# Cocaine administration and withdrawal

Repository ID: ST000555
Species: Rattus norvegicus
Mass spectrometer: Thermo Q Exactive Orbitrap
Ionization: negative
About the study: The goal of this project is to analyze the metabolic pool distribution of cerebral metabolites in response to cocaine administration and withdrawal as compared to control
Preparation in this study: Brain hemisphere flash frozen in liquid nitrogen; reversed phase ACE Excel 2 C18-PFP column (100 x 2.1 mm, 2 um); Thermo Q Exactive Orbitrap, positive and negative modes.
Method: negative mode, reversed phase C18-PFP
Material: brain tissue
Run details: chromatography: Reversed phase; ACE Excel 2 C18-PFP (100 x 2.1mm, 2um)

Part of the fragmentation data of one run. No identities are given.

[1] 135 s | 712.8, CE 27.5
# over 30%
356.1
# up to 5%
355.2 354.0 695.0

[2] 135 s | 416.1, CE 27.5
# over 30%
399.1
# 5 to 30%
373.4 398.1

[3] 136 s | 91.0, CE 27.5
# over 30%
91.0
# 5 to 30%
70.9
# up to 5%
59.0 88.8

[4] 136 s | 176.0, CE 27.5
# over 30%
176.0
# 5 to 30%
148.0
# up to 5%
133.1 149.1 157.0 159.0 130.9 146.0 117.0 87.0

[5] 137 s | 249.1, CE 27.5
# over 30%
131.0
# 5 to 30%
174.1
# up to 5%
113.0

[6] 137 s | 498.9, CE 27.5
# over 30%
249.1

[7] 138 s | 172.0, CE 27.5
# over 30%
130.0
# up to 5%
172.1

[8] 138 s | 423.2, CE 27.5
# over 30%
217.0 379.1
# 5 to 30%
218.1 261.1 380.1

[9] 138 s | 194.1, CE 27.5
# over 30%
194.0 122.9
# 5 to 30%
135.0
# up to 5%
123.9

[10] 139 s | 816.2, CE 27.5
# over 30%
806.6 784.6 797.7
# 5 to 30%
798.6 785.4 794.1 793.2 775.7 788.6 807.5 791.7 763.2
# up to 5%
786.0 446.3 426.3

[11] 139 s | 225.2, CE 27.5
# over 30%
83.0 207.1
# 5 to 30%
143.1 80.9 208.1 125.0 180.9

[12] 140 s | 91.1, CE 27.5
# over 30%
90.9
# 5 to 30%
71.0
# up to 5%
88.9 58.9

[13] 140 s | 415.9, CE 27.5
# over 30%
373.1 372.2
# 5 to 30%
398.1 397.2 286.0 399.2 371.2
# up to 5%
355.2 406.5 356.2 222.9 354.3

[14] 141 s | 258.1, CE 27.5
# over 30%
199.0
# 5 to 30%
240.1 178.1 170.0
# up to 5%
74.0 126.1 212.2 214.2 241.0

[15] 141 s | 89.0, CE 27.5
# over 30%
89.0
# up to 5%
71.0

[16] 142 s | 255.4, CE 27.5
# over 30%
236.8 239.0 255.4 211.2 238.0 240.0 213.1 192.2 210.0
# 5 to 30%
185.1 236.2 241.0 109.0 227.1 229.1 112.9 184.1 168.1 175.1 154.9 162.0 226.2 181.2 245.5 218.0 223.0 166.9 197.1 141.6 112.0 80.9 142.3 102.1 214.0 194.2 122.1

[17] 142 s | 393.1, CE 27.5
# over 30%
303.2
# 5 to 30%
333.1 231.1 375.1 374.1 306.1 349.4 376.1 273.1 350.0 357.2 364.2
# up to 5%
348.2

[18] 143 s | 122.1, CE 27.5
# over 30%
121.9
# 5 to 30%
77.9
# up to 5%
77.0

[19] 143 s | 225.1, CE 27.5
# over 30%
83.0 207.0
# 5 to 30%
143.1 80.9 125.0
# up to 5%
181.0 191.9 208.1 209.1

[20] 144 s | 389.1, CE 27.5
# over 30%
307.0 309.1
# 5 to 30%
233.1 263.2 310.1 277.1 289.1 308.1 265.2 345.0 369.9 374.1
# up to 5%
245.1 371.1 248.1 264.2 234.1 259.2 346.0

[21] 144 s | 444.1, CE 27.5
# over 30%
400.0 427.1 383.2
# 5 to 30%
192.0 207.1
# up to 5%
283.3 190.1

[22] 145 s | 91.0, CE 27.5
# over 30%
90.9
# 5 to 30%
71.0 59.0
# up to 5%
89.0

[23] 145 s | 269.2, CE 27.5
# over 30%
251.0 130.9 225.1
# 5 to 30%
194.1 255.1 207.2 252.1 226.1
# up to 5%
112.9 181.1 175.9 241.0

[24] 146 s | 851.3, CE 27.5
# over 30%
833.1 820.2 842.0 829.1 834.1
# 5 to 30%
821.0 740.9 499.2 811.3 842.8 821.7 750.1 742.0 517.3 835.4 836.5
# up to 5%
830.0 615.2 732.7 719.1 824.4 518.2 751.1 801.1 729.5 700.4

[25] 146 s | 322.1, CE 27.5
# over 30%
159.9
# 5 to 30%
161.0

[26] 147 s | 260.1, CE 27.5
# over 30%
131.0
# 5 to 30%
217.1 216.1 132.0 186.0
# up to 5%
199.0

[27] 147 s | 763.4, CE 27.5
# over 30%
731.8 719.2 650.9 746.0 745.1 530.3 651.5 541.1 501.2 646.7 744.1 542.7 537.6 747.2
# 5 to 30%
499.2 346.1 434.2 761.8 641.2 690.4 482.3 732.9 672.8 609.4 617.1 572.3 461.2 662.1 704.1 683.6 288.1 612.2 718.1 309.1 726.1 532.1

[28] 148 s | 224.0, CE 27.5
# over 30%
192.1

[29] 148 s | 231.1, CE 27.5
# over 30%
156.0 74.0
# 5 to 30%
157.1 188.2 187.1
# up to 5%
213.1

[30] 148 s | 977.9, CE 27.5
# over 30%
958.4 867.4 968.1 945.5 960.3 934.7 874.9 598.3 816.0 947.7 932.7
# 5 to 30%
832.2 755.2 843.2 956.1 957.1 868.0 959.5 857.9 563.2 915.5 528.3 700.3 715.3 954.6 836.5 815.4 921.1 917.9 814.2 916.4 978.0 928.0 879.0 701.1 561.0

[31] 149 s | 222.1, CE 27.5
# over 30%
160.0 147.0 204.1
# 5 to 30%
86.0 178.1 177.0 161.1 73.9 205.1
# up to 5%
207.1

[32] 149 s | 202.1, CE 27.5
# over 30%
158.0
# 5 to 30%
130.1 113.9 140.1
# up to 5%
159.1 184.0

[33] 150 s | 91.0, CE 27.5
# over 30%
90.9
# 5 to 30%
70.9 59.1 88.9

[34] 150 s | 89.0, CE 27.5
# over 30%
88.9
# 5 to 30%
88.1

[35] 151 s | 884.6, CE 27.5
# over 30%
773.6 764.6
# 5 to 30%
774.5 765.4 755.7
# up to 5%
866.3 865.3

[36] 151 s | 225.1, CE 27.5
# over 30%
83.0 207.1
# 5 to 30%
143.1 192.1 81.0 180.0 194.0 124.9 178.1
# up to 5%
181.1 222.0 195.0 208.1 193.1 205.9

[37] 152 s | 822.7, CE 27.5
# over 30%
804.6 791.6 813.5
# 5 to 30%
800.7 792.5 805.4 801.4 795.5 783.0 782.4 796.6 798.6
# up to 5%
426.3 446.3 814.5 807.4 773.1 783.6

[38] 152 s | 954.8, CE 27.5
# over 30%
937.2 936.3
# 5 to 30%
927.7 896.8 887.9 938.1 840.8 935.3 831.2 897.6 879.9 839.8 928.7 888.9 718.9 944.8 663.0
# up to 5%
905.1 933.6 945.6

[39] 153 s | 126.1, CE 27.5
# over 30%
126.1
# 5 to 30%
125.0

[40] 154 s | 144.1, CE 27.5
# over 30%
144.0
# 5 to 30%
143.1
